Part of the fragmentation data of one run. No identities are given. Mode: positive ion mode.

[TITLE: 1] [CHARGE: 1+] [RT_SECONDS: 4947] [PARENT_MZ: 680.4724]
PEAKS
- 663.534(999)
- 662.582(965)
- 624.491(316)
- 620.283(291)
- 622.150(281)
- 623.459(111)
- 636.495(108)
- 617.107(88)
- 469.755(71)
- 634.254(69)
- 665.261(67)
- 311.346(66)
- 621.291(64)
- 481.777(61)
- 492.445(60)
- 579.309(60)
- 652.747(58)
- 584.127(57)
- 660.785(56)
- 642.356(53)
- 226.271(50)
- 645.591(50)

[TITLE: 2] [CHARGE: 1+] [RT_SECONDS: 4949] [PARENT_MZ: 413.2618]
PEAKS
- 301.104(999)
- 395.082(362)
- 353.129(108)
- 355.260(94)
- 396.126(84)
- 371.105(82)
- 339.251(64)
- 255.239(39)
- 273.256(32)
- 404.197(30)
- 189.021(30)
- 223.109(28)
- 354.270(25)
- 251.283(24)
- 171.009(21)
- 269.252(21)
- 378.205(20)
- 215.046(20)
- 177.134(19)
- 129.075(18)
- 325.202(17)
- 369.229(17)

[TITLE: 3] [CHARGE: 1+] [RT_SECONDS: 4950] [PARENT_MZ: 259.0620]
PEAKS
- 241.051(999)
- 242.029(550)
- 217.095(507)
- 199.180(376)
- 175.117(264)
- 231.096(258)
- 215.251(154)
- 223.104(134)
- 156.917(113)
- 213.137(112)
- 200.073(111)
- 201.160(106)
- 238.143(104)
- 216.111(102)
- 214.036(101)
- 224.183(93)
- 198.041(86)
- 109.070(84)
- 159.190(79)
- 183.082(68)
- 171.081(64)
- 161.083(62)

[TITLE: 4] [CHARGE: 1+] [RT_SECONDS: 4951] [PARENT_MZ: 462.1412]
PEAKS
- 178.025(999)
- 162.006(992)
- 223.975(878)
- 179.033(579)
- 222.973(440)
- 136.999(423)
- 163.002(251)
- 359.022(195)
- 460.185(188)
- 341.014(121)
- 138.991(98)
- 120.981(93)
- 224.974(91)
- 100.110(86)
- 459.169(76)
- 232.950(61)
- 244.946(61)
- 153.188(60)
- 242.208(54)

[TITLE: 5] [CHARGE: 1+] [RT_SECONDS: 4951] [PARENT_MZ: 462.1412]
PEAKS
- 445.170(999)
- 444.539(483)
- 443.373(204)
- 404.307(182)
- 402.214(121)
- 178.161(97)
- 403.289(96)
- 420.242(63)
- 421.264(47)
- 426.158(45)
- 417.896(44)
- 387.894(41)
- 400.858(38)
- 179.084(35)
- 399.067(35)
- 163.125(30)
- 374.230(30)
- 135.120(29)
- 418.775(29)
- 323.289(27)
- 445.887(27)
- 459.292(27)

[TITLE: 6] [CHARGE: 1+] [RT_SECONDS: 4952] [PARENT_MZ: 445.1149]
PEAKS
- 359.023(999)
- 341.013(672)
- 149.043(436)
- 225.040(112)
- 324.982(98)
- 133.084(86)
- 167.053(83)
- 181.083(58)
- 195.096(54)
- 253.136(53)
- 207.968(51)
- 429.082(50)
- 222.976(48)
- 264.001(48)
- 147.063(47)
- 135.078(44)
- 123.116(44)
- 427.213(41)
- 239.119(39)
- 205.962(38)
- 98.133(37)
- 371.210(36)

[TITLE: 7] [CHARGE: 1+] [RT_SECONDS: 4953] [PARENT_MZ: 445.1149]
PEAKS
- 429.098(999)
- 427.292(300)
- 426.364(114)
- 385.195(103)
- 387.173(92)
- 428.222(79)
- 401.151(75)
- 340.958(72)
- 436.812(67)
- 371.293(66)
- 399.131(59)
- 216.969(54)
- 416.507(50)
- 179.045(46)
- 311.264(45)
- 360.185(42)
- 409.334(35)
- 195.075(34)
- 429.710(33)
- 305.284(30)
- 298.193(28)
- 250.124(28)

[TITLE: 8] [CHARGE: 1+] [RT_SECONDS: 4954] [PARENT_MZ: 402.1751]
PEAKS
- 384.309(999)
- 385.149(881)
- 383.358(419)
- 344.029(225)
- 311.280(210)
- 342.136(176)
- 283.348(148)
- 360.053(141)
- 207.209(111)
- 356.332(96)
- 367.233(94)
- 200.870(87)
- 214.178(82)
- 373.313(77)
- 121.110(73)
- 193.132(68)
- 386.189(66)
- 314.377(61)
- 273.027(60)
- 317.232(55)
- 304.212(55)
- 366.316(55)

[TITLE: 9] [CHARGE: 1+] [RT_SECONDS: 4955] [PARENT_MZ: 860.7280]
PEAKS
- 183.988(999)
- 185.048(243)
- 842.817(185)
- 843.644(161)
- 801.618(147)
- 186.145(103)
- 675.589(74)
- 748.833(69)
- 575.507(68)
- 702.120(64)
- 829.974(62)
- 800.829(59)
- 504.389(58)
- 851.427(56)
- 771.707(53)
- 695.417(52)
- 595.492(51)
- 676.744(47)
- 548.384(46)
- 803.097(43)
- 561.545(41)
- 564.511(39)

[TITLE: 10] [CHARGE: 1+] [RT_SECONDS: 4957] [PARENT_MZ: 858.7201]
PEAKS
- 183.947(999)
- 185.005(38)
- 799.729(34)
- 798.817(31)
- 800.593(29)
- 841.552(20)
- 675.765(18)
- 840.666(17)
- 185.965(14)
- 422.333(13)
- 839.944(13)
- 823.680(11)

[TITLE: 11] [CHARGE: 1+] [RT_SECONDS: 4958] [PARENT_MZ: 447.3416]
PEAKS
- 289.076(999)
- 141.064(660)
- 307.226(362)
- 429.279(189)
- 85.089(158)
- 99.121(76)
- 387.085(65)
- 288.071(54)
- 430.240(53)
- 389.149(48)
- 431.082(39)
- 149.058(38)
- 412.111(33)
- 337.191(26)
- 405.715(25)
- 373.178(24)
- 401.342(23)
- 289.719(23)
- 390.063(23)
- 404.375(22)
- 263.150(19)
- 268.107(16)

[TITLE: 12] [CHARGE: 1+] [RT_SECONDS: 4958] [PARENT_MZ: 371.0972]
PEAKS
- 285.006(999)
- 355.065(603)
- 266.996(163)
- 149.043(108)
- 195.033(74)
- 299.057(60)
- 281.047(55)
- 268.975(38)
- 301.056(38)
- 151.039(32)
- 339.034(30)
- 129.053(24)
- 111.043(22)
- 283.044(21)
- 106.085(19)
- 116.966(18)
- 167.053(16)
- 133.084(11)
- 285.905(11)

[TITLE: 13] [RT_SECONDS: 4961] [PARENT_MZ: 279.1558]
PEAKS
- 149.021(999)
- 219.036(691)
- 261.217(340)
- 218.906(232)
- 261.160(225)
- 109.100(212)
- 206.968(211)
- 95.084(194)
- 123.079(166)
- 222.973(165)
- 121.099(154)
- 221.005(145)
- 261.131(138)
- 116.966(136)
- 123.115(130)
- 135.115(129)
- 182.990(119)
- 205.971(113)
- 243.207(106)
- 207.973(102)
- 236.998(98)
- 224.975(92)

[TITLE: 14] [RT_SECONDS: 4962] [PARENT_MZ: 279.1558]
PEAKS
- 261.301(999)
- 204.923(810)
- 219.146(262)
- 243.274(262)
- 167.090(242)
- 237.282(217)
- 195.160(185)
- 235.210(177)
- 149.115(163)
- 221.088(145)
- 179.089(142)
- 121.137(115)
- 262.322(99)
- 190.930(82)
- 251.299(76)
- 141.097(70)
- 123.083(68)
- 160.997(61)
- 171.147(59)
- 87.123(59)
- 177.083(56)
- 206.205(52)

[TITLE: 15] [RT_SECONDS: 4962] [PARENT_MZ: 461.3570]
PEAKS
- 222.973(999)
- 149.021(577)
- 179.025(445)
- 223.975(366)
- 459.183(353)
- 137.999(162)
- 224.975(113)
- 457.167(108)
- 207.965(105)
- 235.203(101)
- 403.227(87)
- 95.084(84)
- 206.965(81)
- 405.205(74)
- 123.115(73)
- 443.321(70)
- 109.099(68)
- 197.035(67)
- 175.993(59)
- 195.890(58)
- 205.963(58)
- 99.034(56)

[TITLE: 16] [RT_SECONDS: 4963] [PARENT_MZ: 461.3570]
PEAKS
- 443.362(999)
- 401.204(809)
- 403.264(669)
- 444.343(347)
- 155.146(289)
- 289.030(268)
- 303.175(246)
- 452.722(231)
- 329.284(164)
- 141.107(163)
- 404.265(160)
- 425.356(141)
- 307.169(130)
- 99.029(130)
- 321.180(120)
- 419.280(118)
- 405.338(109)
- 402.045(106)
- 376.661(95)
- 459.375(73)
- 179.179(72)
- 451.539(70)

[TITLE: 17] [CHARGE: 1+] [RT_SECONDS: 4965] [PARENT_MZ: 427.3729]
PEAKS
- 111.043(999)
- 129.053(685)
- 101.058(520)
- 185.114(111)
- 312.918(96)
- 203.125(69)
- 269.205(57)
- 234.110(54)
- 147.062(52)
- 308.920(51)
- 300.948(47)
- 139.109(45)
- 266.981(42)
- 121.100(40)
- 95.085(39)
- 353.187(37)
- 324.319(35)
- 224.975(30)
- 257.020(29)
- 123.115(29)
- 354.183(28)
- 327.180(27)

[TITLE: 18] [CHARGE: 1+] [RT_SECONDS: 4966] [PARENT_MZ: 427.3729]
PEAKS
- 269.175(999)
- 287.141(256)
- 409.396(188)
- 129.039(140)
- 367.038(132)
- 410.303(85)
- 315.278(72)
- 111.112(41)
- 185.023(40)
- 369.087(36)
- 353.145(35)
- 385.056(33)
- 297.272(33)
- 391.391(31)
- 368.146(30)
- 295.191(28)
- 255.213(25)
- 203.123(23)
- 141.110(21)
- 366.204(17)
- 384.119(15)
- 365.175(14)

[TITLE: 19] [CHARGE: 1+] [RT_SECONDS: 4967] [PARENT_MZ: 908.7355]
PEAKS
- 849.779(999)
- 848.805(396)
- 184.066(137)
- 891.050(118)
- 850.875(104)
- 823.745(97)
- 607.613(97)
- 725.659(89)
- 597.860(49)
- 626.676(48)
- 429.291(48)
- 635.876(44)
- 872.778(43)
- 879.980(39)
- 625.710(37)
- 889.906(33)
- 899.750(31)
- 283.239(30)
- 579.798(29)
- 663.741(29)
- 873.793(28)
- 359.053(26)

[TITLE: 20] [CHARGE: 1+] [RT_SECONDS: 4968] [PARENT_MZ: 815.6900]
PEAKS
- 797.613(999)
- 183.984(676)
- 756.464(378)
- 798.570(337)
- 757.496(323)
- 559.380(309)
- 755.449(213)
- 585.710(174)
- 573.668(149)
- 759.822(143)
- 309.984(138)
- 673.896(135)
- 627.494(135)
- 355.372(107)
- 601.428(101)
- 657.614(88)
- 727.532(81)
- 549.225(75)
- 288.330(71)
- 481.135(71)
- 773.699(69)
- 772.992(69)

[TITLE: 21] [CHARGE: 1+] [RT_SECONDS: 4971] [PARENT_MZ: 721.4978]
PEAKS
- 183.987(999)
- 661.451(233)
- 703.656(198)
- 704.556(158)
- 663.291(154)
- 702.947(93)
- 677.218(91)
- 660.645(71)
- 633.145(69)
- 711.866(56)
- 537.704(56)
- 712.947(51)
- 185.044(51)
- 617.343(49)
- 685.422(48)
- 579.544(47)
- 595.492(40)
- 693.186(38)
- 636.339(38)
- 533.674(38)
- 679.141(36)
- 665.474(35)

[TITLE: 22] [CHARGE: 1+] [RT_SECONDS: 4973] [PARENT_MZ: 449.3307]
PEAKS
- 431.426(999)
- 391.102(441)
- 389.216(333)
- 432.295(229)
- 290.139(149)
- 179.087(129)
- 406.204(122)
- 405.342(109)
- 433.074(108)
- 390.320(106)
- 407.123(102)
- 367.306(101)
- 361.236(92)
- 413.387(90)
- 317.337(71)
- 408.199(61)
- 193.111(58)
- 304.985(56)
- 324.672(55)
- 393.202(55)
- 440.724(48)
- 335.111(47)

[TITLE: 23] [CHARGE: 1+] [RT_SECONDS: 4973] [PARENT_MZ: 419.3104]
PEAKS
- 149.021(999)
- 360.835(521)
- 135.079(266)
- 318.964(148)
- 222.973(99)
- 207.969(92)
- 95.085(82)
- 275.969(81)
- 361.167(78)
- 121.099(77)
- 224.975(75)
- 401.247(71)
- 123.079(68)
- 109.100(68)
- 123.116(56)
- 401.377(54)
- 225.975(54)
- 358.066(51)
- 177.143(48)
- 182.923(46)
- 124.109(42)
- 131.094(41)

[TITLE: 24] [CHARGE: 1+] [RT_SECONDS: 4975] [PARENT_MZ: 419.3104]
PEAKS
- 275.048(999)
- 127.051(433)
- 401.356(361)
- 293.129(258)
- 359.100(188)
- 148.963(124)
- 402.230(104)
- 85.073(89)
- 361.077(46)
- 377.155(41)
- 363.270(33)
- 297.141(29)
- 289.302(28)
- 345.243(27)
- 261.196(27)
- 301.242(24)
- 265.121(24)
- 378.176(23)
- 279.229(22)
- 331.278(21)
- 193.162(20)
- 375.159(19)

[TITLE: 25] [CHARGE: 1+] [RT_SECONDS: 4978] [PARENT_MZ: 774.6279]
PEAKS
- 183.976(999)
- 757.643(126)
- 731.641(110)
- 756.616(103)
- 714.415(57)
- 738.573(32)
- 651.639(30)
- 716.958(28)
- 411.092(28)
- 314.073(27)
- 481.057(26)
- 729.966(24)
- 715.515(23)
- 510.783(22)
- 535.602(19)
- 604.479(16)
- 680.910(16)
- 633.918(15)
- 586.719(15)
- 518.628(15)
- 739.596(15)
- 425.249(15)

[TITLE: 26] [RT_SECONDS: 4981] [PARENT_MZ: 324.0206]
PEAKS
- 264.008(999)
- 265.031(482)
- 306.339(181)
- 305.214(81)
- 266.112(68)
- 307.219(51)
- 282.073(36)
- 281.156(33)
- 223.152(21)
- 279.302(20)
- 289.688(20)
- 271.126(20)
- 183.192(18)
- 245.259(15)
- 160.992(15)
- 249.281(14)
- 178.044(11)

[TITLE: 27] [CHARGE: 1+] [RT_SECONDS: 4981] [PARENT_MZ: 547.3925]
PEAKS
- 305.134(999)
- 193.010(130)
- 263.015(124)
- 133.084(111)
- 292.232(51)
- 547.395(42)
- 467.209(32)
- 121.063(26)
- 134.087(25)
- 165.089(24)
- 224.975(21)
- 207.966(21)
- 109.099(20)
- 248.205(20)
- 121.098(19)
- 123.116(19)
- 291.230(19)
- 97.100(18)
- 179.023(18)
- 206.970(17)
- 95.084(16)
- 210.116(16)

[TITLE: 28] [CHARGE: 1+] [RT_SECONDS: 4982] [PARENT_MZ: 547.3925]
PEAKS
- 305.085(999)
- 435.192(671)
- 530.360(559)
- 323.067(244)
- 529.354(217)
- 487.265(130)
- 489.291(94)
- 417.339(55)
- 538.482(36)
- 488.335(30)
- 503.232(29)
- 448.459(26)
- 289.122(25)
- 531.135(24)
- 495.886(24)
- 512.387(21)
- 511.615(21)
- 463.282(19)
- 461.349(18)
- 311.258(18)
- 428.719(18)
- 193.032(17)

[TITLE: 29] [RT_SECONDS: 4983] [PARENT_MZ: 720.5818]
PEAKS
- 184.019(999)
- 702.634(141)
- 703.503(112)
- 660.330(84)
- 661.574(49)
- 594.477(48)
- 662.261(48)
- 635.261(44)
- 482.453(43)
- 685.672(36)
- 711.745(29)
- 185.112(29)
- 617.785(24)
- 699.036(23)
- 538.537(22)
- 599.589(19)
- 663.203(18)
- 684.679(18)
- 690.817(16)
- 595.505(16)
- 428.427(15)
- 283.279(15)

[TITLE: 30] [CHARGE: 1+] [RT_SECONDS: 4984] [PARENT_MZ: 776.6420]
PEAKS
- 183.977(999)
- 591.416(174)
- 758.496(95)
- 637.375(86)
- 734.124(77)
- 732.518(71)
- 759.328(62)
- 503.335(50)
- 392.274(47)
- 391.285(47)
- 691.615(43)
- 631.181(41)
- 678.844(39)
- 546.419(38)
- 580.594(33)
- 635.672(30)
- 766.031(28)
- 573.424(28)
- 774.272(28)
- 769.907(27)
- 176.891(27)
- 550.028(25)

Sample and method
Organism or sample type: Homo sapiens
Acquired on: LTQ Orbitrap Velos
Time: 7 h
Extract: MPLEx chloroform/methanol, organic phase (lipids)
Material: cultured lung cells, lipid extract
Method: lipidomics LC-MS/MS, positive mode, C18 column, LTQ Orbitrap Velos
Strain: Calu-3
Treatment: pandemic H1N1 influenza virus (Cal04)
Study: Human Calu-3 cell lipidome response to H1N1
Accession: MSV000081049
